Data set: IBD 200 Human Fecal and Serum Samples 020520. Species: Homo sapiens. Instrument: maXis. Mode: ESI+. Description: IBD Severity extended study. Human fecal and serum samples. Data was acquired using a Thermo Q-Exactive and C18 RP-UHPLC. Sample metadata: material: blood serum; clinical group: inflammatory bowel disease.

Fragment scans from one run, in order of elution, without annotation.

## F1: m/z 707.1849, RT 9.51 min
184.0730 [100]
185.0749 [15]
186.0792 [6]

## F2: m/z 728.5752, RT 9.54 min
184.0731 [100]
185.0753 [6]
307.2977 [5]
337.2734 [64]
338.2761 [16]
339.2861 [6]
390.2747 [8]
392.2928 [8]
585.5247 [12]
586.5312 [5]

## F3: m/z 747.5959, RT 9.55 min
184.0729 [100]
185.0755 [17]
191.1285 [4]
359.2583 [19]
361.2733 [20]
364.2619 [9]
387.2885 [29]
388.2937 [5]
392.2972 [5]
603.5381 [5]
605.5490 [9]
606.5590 [8]
609.5235 [15]
611.5443 [18]
743.5751 [7]
744.5703 [17]
745.5745 [7]

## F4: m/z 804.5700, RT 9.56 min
146.9814 [8]
184.0726 [100]
185.0760 [5]
621.4861 [7]
625.5173 [7]
745.4796 [6]
749.5087 [10]

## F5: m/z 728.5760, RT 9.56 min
81.0697 [7]
184.0726 [100]
185.0743 [7]
337.2742 [87]
338.2767 [14]
339.2839 [12]
390.2784 [6]
392.2955 [6]
542.4915 [5]
585.5204 [8]
586.5312 [4]
587.5327 [5]

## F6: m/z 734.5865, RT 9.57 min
184.0726 [100]
185.0774 [9]
361.2736 [7]
378.2717 [5]
597.5140 [4]
731.6074 [20]
732.6079 [9]

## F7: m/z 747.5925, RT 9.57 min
147.1031 [4]
184.0723 [100]
185.0768 [14]
186.0763 [6]
359.2594 [14]
361.2730 [15]
362.2776 [7]
364.2614 [11]
387.2899 [31]
388.2910 [5]
392.2949 [9]
603.5351 [5]
605.5498 [8]
609.5269 [12]
611.5400 [16]
743.5790 [12]
744.5739 [23]
745.5646 [8]
745.6069 [9]

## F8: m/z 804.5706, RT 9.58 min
146.9808 [11]
184.0729 [100]
185.0759 [5]
621.4846 [14]
622.4921 [6]
625.5164 [8]
745.4790 [12]
746.4803 [6]
749.5096 [10]

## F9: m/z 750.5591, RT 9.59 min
89.0588 [6]
95.0840 [5]
97.0993 [5]
164.0109 [7]
184.0729 [100]
185.0756 [7]
359.2555 [12]
361.2726 [19]
362.2787 [5]
364.2580 [11]
387.2900 [25]
388.2917 [8]
390.2764 [4]
392.2993 [4]
606.5511 [6]
611.5430 [24]
612.5460 [10]
613.5537 [12]
707.4886 [8]
748.5345 [5]

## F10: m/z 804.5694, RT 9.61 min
86.0964 [5]
146.9812 [18]
184.0728 [100]
185.0760 [4]
621.4861 [25]
622.4897 [9]
625.5141 [9]
745.4780 [22]
746.4807 [10]
747.4889 [5]
749.5082 [10]
750.5161 [4]

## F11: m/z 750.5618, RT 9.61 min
164.0085 [6]
184.0721 [100]
185.0743 [10]
191.1288 [4]
359.2621 [8]
361.2737 [16]
362.2786 [5]
387.2883 [23]
388.2900 [10]
392.2958 [7]
610.5298 [4]
611.5385 [25]
612.5439 [8]
613.5528 [9]
705.5018 [4]
707.4963 [10]

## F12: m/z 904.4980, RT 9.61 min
184.0709 [15]
268.0088 [5]
284.0043 [5]
293.2118 [4]
297.1685 [6]
303.9885 [7]
305.9786 [100]
306.9785 [11]
445.8354 [4]
503.3095 [5]
547.2512 [6]
602.2563 [12]
837.7044 [4]
902.4893 [8]

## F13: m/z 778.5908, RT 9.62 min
184.0727 [100]

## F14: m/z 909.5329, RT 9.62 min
184.0703 [7]
186.1265 [8]
205.1468 [5]
283.0177 [13]
284.0013 [8]
289.9892 [8]
305.9783 [100]
306.9776 [24]
307.9749 [7]
651.5342 [6]
722.2426 [5]
772.5320 [6]
782.5675 [5]
808.5660 [6]
856.5643 [5]
905.4879 [21]
906.4794 [22]
906.5414 [6]
907.5007 [9]

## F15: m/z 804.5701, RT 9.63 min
86.0965 [7]
146.9812 [21]
184.0728 [100]
185.0759 [6]
599.5065 [6]
621.4861 [35]
622.4894 [16]
623.4931 [5]
625.5184 [8]
745.4788 [32]
746.4828 [16]
747.4908 [7]
749.5100 [11]

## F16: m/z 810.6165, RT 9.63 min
146.9811 [7]
184.0728 [100]
185.0754 [6]
625.5177 [6]
749.5101 [10]
750.5132 [5]
808.5834 [20]

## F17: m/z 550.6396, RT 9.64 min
142.9372 [90]
298.3497 [100]
548.6203 [47]

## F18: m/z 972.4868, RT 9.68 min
184.0737 [5]
621.4946 [6]
622.4998 [8]
625.5223 [4]
745.4691 [11]
746.4808 [14]
749.5087 [11]
804.5558 [100]
805.5554 [46]
806.5611 [7]
807.5647 [6]
808.5881 [26]
809.5933 [12]
856.5861 [4]
914.5762 [6]

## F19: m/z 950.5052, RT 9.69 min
115.0744 [5]
131.1043 [6]
184.0727 [100]
305.9787 [14]
621.4831 [9]
746.5083 [8]
747.4799 [9]
782.5733 [70]
783.5736 [28]
784.5731 [17]
786.6107 [22]
804.5517 [41]
805.5599 [20]
806.5746 [12]
808.5871 [21]
809.5790 [13]
885.5385 [6]
904.4894 [13]
908.5139 [7]
908.6024 [5]
946.4561 [7]

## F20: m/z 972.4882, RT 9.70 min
264.2699 [6]
524.6506 [5]
621.4824 [5]
632.6416 [5]
745.4846 [13]
746.4822 [8]
749.5025 [7]
804.4490 [7]
804.5523 [100]
805.5557 [53]
806.5535 [12]
808.5835 [35]
809.5779 [6]
837.6886 [5]
856.6009 [4]

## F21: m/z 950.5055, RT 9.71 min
86.0961 [5]
177.0858 [4]
184.0736 [100]
305.9777 [9]
599.5110 [5]
745.4770 [5]
780.5538 [5]
782.5659 [51]
783.5720 [29]
784.5682 [7]
786.6024 [20]
787.6044 [6]
804.5531 [31]
805.5593 [20]
806.5625 [12]
807.5610 [7]
808.5791 [19]
809.5856 [13]
904.4874 [7]

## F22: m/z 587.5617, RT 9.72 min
121.0656 [54]
123.0435 [69]
478.3221 [44]
558.0187 [90]
585.3115 [100]
585.4224 [58]
585.4948 [54]

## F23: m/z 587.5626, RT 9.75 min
250.1749 [75]
307.1942 [83]
478.3120 [79]
558.0074 [100]
585.2699 [74]
585.3608 [68]
585.4724 [75]

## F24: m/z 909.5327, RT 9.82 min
164.1183 [6]
184.0743 [10]
291.9826 [5]
305.9796 [100]
306.9797 [28]
307.9827 [10]
367.2281 [6]
456.2495 [7]
651.5296 [17]
652.5341 [8]
856.5950 [7]
905.4815 [35]
906.4812 [35]
907.4952 [9]

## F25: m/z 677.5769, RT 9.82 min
184.0730 [100]
185.0762 [12]
338.3385 [10]
675.3244 [5]
675.5467 [10]

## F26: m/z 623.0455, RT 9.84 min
125.9930 [6]
236.2369 [6]
269.9360 [6]
289.9425 [5]
290.9275 [5]
331.9577 [9]
351.9583 [7]
353.9538 [5]
393.9685 [18]
413.9765 [11]
415.9704 [12]
455.9864 [16]
457.9806 [7]
475.9895 [18]
477.9902 [39]
540.0053 [100]
541.0076 [10]
558.0201 [33]

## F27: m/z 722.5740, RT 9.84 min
89.0579 [8]
103.0797 [6]
109.1031 [7]
123.0434 [6]
133.0858 [6]
184.0726 [100]
185.0703 [6]
199.0918 [6]
253.1541 [8]
279.2631 [6]
337.2712 [30]
338.2803 [6]
363.2881 [12]
390.2806 [10]
477.3041 [6]
540.4722 [13]
541.4798 [9]
585.5157 [8]
663.5160 [6]
664.4717 [14]
665.4835 [8]
685.4322 [16]

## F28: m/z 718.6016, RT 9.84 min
184.0725 [100]
185.0777 [6]

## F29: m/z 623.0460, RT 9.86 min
125.9906 [5]
236.2363 [9]
290.9287 [9]
291.9392 [8]
331.9545 [7]
351.9676 [5]
353.9535 [5]
393.9708 [24]
395.9678 [7]
413.9814 [13]
415.9704 [16]
455.9881 [25]
457.9853 [6]
475.9967 [22]
477.9877 [38]
478.9872 [5]
494.0038 [8]
540.0068 [100]
541.0095 [11]
558.0175 [36]
559.0174 [8]

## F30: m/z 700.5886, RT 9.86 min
184.0726 [100]
185.0752 [9]
252.2708 [4]
264.2690 [65]
265.2711 [20]
282.2785 [9]
502.4995 [7]
520.5092 [15]
521.5117 [6]
682.5599 [7]
683.5624 [4]

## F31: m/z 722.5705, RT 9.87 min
97.1012 [6]
103.0744 [5]
147.1007 [7]
184.0730 [100]
185.0738 [8]
205.1416 [5]
213.1112 [5]
323.1457 [5]
337.2721 [31]
338.2764 [11]
361.2786 [6]
363.2914 [11]
364.2575 [4]
364.2948 [4]
540.4791 [9]
585.5066 [6]
664.4627 [15]
666.4820 [5]
685.4297 [8]
719.4692 [4]

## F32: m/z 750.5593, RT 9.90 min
86.0962 [5]
89.0601 [6]
121.0983 [5]
146.9830 [11]
151.0844 [7]
164.0085 [9]
184.0733 [100]
185.0779 [9]
237.1558 [6]
323.1429 [5]
361.2710 [9]
363.2892 [8]
392.2937 [6]
441.3405 [5]
464.3170 [7]
566.4923 [10]
609.4904 [8]
611.5466 [8]
612.5300 [5]
613.5464 [6]
705.4748 [6]
748.5352 [7]

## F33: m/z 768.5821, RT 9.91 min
184.0727 [100]
185.0775 [6]
341.3046 [11]
627.5352 [33]
628.5390 [15]

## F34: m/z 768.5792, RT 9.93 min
184.0727 [100]
185.0767 [6]
341.3032 [10]
627.5349 [33]
628.5363 [15]
629.5383 [5]

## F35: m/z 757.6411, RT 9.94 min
184.0730 [100]
185.0753 [7]
754.5366 [4]

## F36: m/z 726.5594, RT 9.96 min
83.0863 [4]
146.9797 [4]
184.0725 [100]
185.0791 [8]
307.2986 [4]
337.2729 [38]
338.2784 [10]
363.2972 [12]
364.2916 [5]
392.2949 [6]
585.5158 [6]
664.4565 [9]
665.4714 [5]
666.4749 [7]
685.4353 [14]
686.4336 [8]
723.5541 [4]

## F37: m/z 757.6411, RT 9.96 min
184.0728 [100]
185.0785 [5]

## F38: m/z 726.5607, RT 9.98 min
86.0982 [4]
121.0984 [5]
146.9819 [6]
184.0729 [100]
337.2705 [24]
338.2736 [6]
363.2894 [11]
392.2900 [4]
685.4363 [14]

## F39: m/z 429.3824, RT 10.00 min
95.0832 [5]
121.0988 [4]
123.0402 [5]
139.0751 [6]
149.0959 [8]
159.1145 [4]
163.1128 [16]
165.0896 [100]
166.0932 [8]
167.0699 [13]
173.0936 [5]
173.1287 [6]
175.1134 [12]
177.0908 [15]
177.1238 [5]
179.1079 [9]
191.1074 [20]
192.1097 [11]
203.1107 [7]
205.1226 [7]
207.0992 [5]
219.1408 [6]

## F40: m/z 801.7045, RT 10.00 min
86.0959 [11]
146.9814 [21]
184.0728 [100]
185.0751 [8]
599.5084 [9]
621.4862 [67]
622.4890 [24]
623.4920 [5]
745.4782 [57]
746.4809 [18]
747.4902 [4]

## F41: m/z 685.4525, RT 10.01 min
89.0597 [4]
184.0734 [100]
323.1413 [6]
325.1608 [5]
382.1820 [5]
683.3598 [7]

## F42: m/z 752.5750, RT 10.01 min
71.0842 [5]
86.0975 [5]
89.0590 [4]
123.1152 [6]
146.9837 [15]
184.0719 [100]
337.2719 [8]
361.2689 [9]
363.2913 [9]
364.2884 [5]
387.2946 [5]
390.2884 [4]
392.2948 [5]
409.2496 [4]
570.5349 [6]
571.4632 [6]
611.5454 [9]
612.5450 [8]
613.5513 [9]
614.5574 [5]
695.4626 [14]
707.4824 [5]

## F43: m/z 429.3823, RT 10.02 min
109.1007 [9]
124.0843 [6]
137.0947 [6]
144.9790 [5]
149.0935 [19]
151.0738 [15]
159.0763 [5]
159.1149 [5]
163.1119 [22]
165.0916 [100]
166.0927 [21]
177.0905 [20]
187.1081 [5]
191.1071 [17]
193.0825 [10]
201.1296 [6]
205.1210 [22]
219.1374 [15]
271.2183 [5]
427.3039 [8]

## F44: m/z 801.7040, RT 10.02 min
86.0969 [11]
146.9811 [26]
184.0725 [100]
185.0775 [6]
599.5012 [9]
621.4879 [65]
622.4896 [22]
623.4920 [5]
745.4784 [64]
746.4814 [17]
747.4895 [8]

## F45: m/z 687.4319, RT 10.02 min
184.0723 [100]
685.4329 [31]
685.5703 [6]

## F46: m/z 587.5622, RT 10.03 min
121.0997 [41]
123.0427 [68]
181.0816 [41]
195.0992 [62]
256.2765 [42]
291.1961 [47]
299.1388 [100]
527.2936 [47]
558.0159 [83]

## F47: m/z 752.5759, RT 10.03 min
89.0599 [8]
107.0845 [4]
119.0838 [5]
146.9793 [14]
171.1004 [5]
184.0726 [100]
185.0746 [6]
305.2831 [5]
361.2747 [9]
363.2856 [6]
387.2880 [9]
418.3081 [5]
549.4796 [7]
571.4704 [10]
611.5374 [12]
613.5594 [6]
695.4642 [6]
749.5356 [6]

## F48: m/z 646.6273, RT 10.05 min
217.1012 [6]
250.2561 [6]
262.2522 [100]
263.2552 [10]
264.2692 [27]
265.2717 [10]
280.2635 [14]
282.2773 [7]
317.1480 [5]
347.1636 [5]
577.3614 [5]
585.4831 [5]
601.4193 [6]
610.5840 [5]
611.5955 [8]
628.5979 [11]
629.6034 [7]

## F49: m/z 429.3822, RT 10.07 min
111.1164 [5]
137.0605 [4]
137.0957 [6]
145.1003 [6]
149.0972 [14]
151.0747 [12]
163.1111 [14]
165.0526 [9]
165.0907 [100]
166.0916 [15]
167.0701 [42]
175.1129 [7]
177.0906 [22]
177.1248 [5]
189.0900 [8]
191.1049 [15]
193.0858 [10]
203.1091 [6]
205.1220 [13]
207.1004 [4]
219.1373 [4]
221.1184 [4]

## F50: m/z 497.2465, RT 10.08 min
187.0354 [100]
188.0392 [25]
205.0456 [4]
237.1122 [5]
453.3333 [16]
454.3398 [10]

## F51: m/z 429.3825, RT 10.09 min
109.0998 [4]
137.0963 [7]
149.0950 [12]
151.0746 [15]
163.1107 [16]
165.0531 [5]
165.0898 [100]
166.0937 [9]
167.0694 [29]
175.1117 [9]
177.0898 [17]
178.0942 [4]
179.1055 [7]
189.0904 [7]
189.1272 [4]
191.1067 [13]
193.0845 [5]
201.1270 [5]
203.1068 [6]
205.1208 [15]
219.1376 [6]
233.1561 [6]

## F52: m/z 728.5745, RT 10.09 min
104.1073 [4]
184.0720 [100]
185.0759 [6]
295.1514 [4]
337.2701 [25]
338.2778 [7]
363.2880 [8]
364.2941 [4]
392.2970 [5]
453.3346 [7]
585.5266 [9]
587.5392 [5]
685.4405 [15]
686.4368 [7]
714.4874 [5]
725.5523 [5]
726.5563 [6]

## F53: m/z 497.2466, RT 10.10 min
123.0380 [5]
187.0357 [100]
188.0394 [12]
453.3322 [17]
454.3334 [14]

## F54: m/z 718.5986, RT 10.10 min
121.0291 [5]
184.0718 [100]
185.0774 [11]
239.0825 [4]
253.0960 [5]
414.2997 [5]
445.2719 [5]
540.4715 [7]
551.3229 [5]
577.5216 [15]
586.3762 [4]
664.4702 [6]
670.4067 [6]
702.4093 [6]
715.5651 [6]

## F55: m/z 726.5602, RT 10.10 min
184.0731 [100]
237.1086 [4]
279.2662 [7]
295.1477 [8]
297.1326 [4]
299.2588 [5]
307.2958 [5]
337.2737 [34]
338.2729 [16]
363.2888 [11]
587.5500 [5]
664.4698 [7]
669.6071 [4]
685.4384 [25]
686.4474 [13]
723.4514 [5]
723.5242 [5]

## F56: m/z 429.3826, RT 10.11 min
109.1008 [6]
135.0796 [9]
137.0959 [10]
145.0999 [5]
149.0956 [17]
159.1166 [4]
163.1109 [18]
165.0907 [100]
166.0952 [10]
167.0691 [7]
175.1114 [7]
177.0905 [20]
177.1262 [4]
191.1055 [13]
201.1267 [5]
205.1218 [20]
206.1247 [4]
219.1369 [7]

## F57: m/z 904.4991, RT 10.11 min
184.0737 [10]
216.1414 [5]
246.9080 [7]
289.9801 [7]
305.9801 [100]
306.9784 [23]
307.9935 [6]
601.5135 [6]
602.2430 [11]
602.5199 [6]
802.5652 [6]
804.5540 [6]
820.5167 [6]
835.6682 [6]
899.9447 [6]
902.4886 [10]

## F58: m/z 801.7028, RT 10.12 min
86.0962 [6]
146.9809 [24]
184.0730 [100]
185.0759 [11]
599.5026 [7]
621.4846 [54]
622.4889 [18]
745.4800 [69]
746.4810 [19]
747.4868 [6]
755.4935 [5]

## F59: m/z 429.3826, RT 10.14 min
107.0852 [4]
135.0798 [4]
137.0955 [8]
149.0958 [14]
151.0766 [4]
163.1114 [16]
165.0902 [100]
166.0938 [13]
167.0698 [5]
177.0908 [18]
177.1265 [5]
187.1097 [5]
191.1063 [17]
203.1060 [5]
205.1217 [16]
219.1369 [7]

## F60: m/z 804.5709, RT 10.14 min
86.0968 [5]
146.9823 [9]
184.0730 [100]
185.0753 [4]
621.4877 [16]
622.4902 [7]
745.4796 [15]
746.4811 [8]
749.5109 [5]

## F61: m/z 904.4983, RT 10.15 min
86.0960 [5]
133.0869 [8]
184.0768 [13]
303.9832 [9]
305.9809 [100]
306.9800 [17]
335.2680 [8]
419.1650 [7]
601.5233 [8]
602.2484 [7]
602.5361 [6]
734.5628 [6]
783.5681 [7]
802.5231 [10]
843.6371 [6]
857.4819 [6]

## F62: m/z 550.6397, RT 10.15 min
139.0729 [100]
249.1678 [88]

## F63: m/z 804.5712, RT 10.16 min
86.0957 [4]
146.9811 [10]
184.0729 [100]
185.0758 [5]
621.4872 [14]
622.4914 [6]
745.4801 [12]
746.4843 [6]
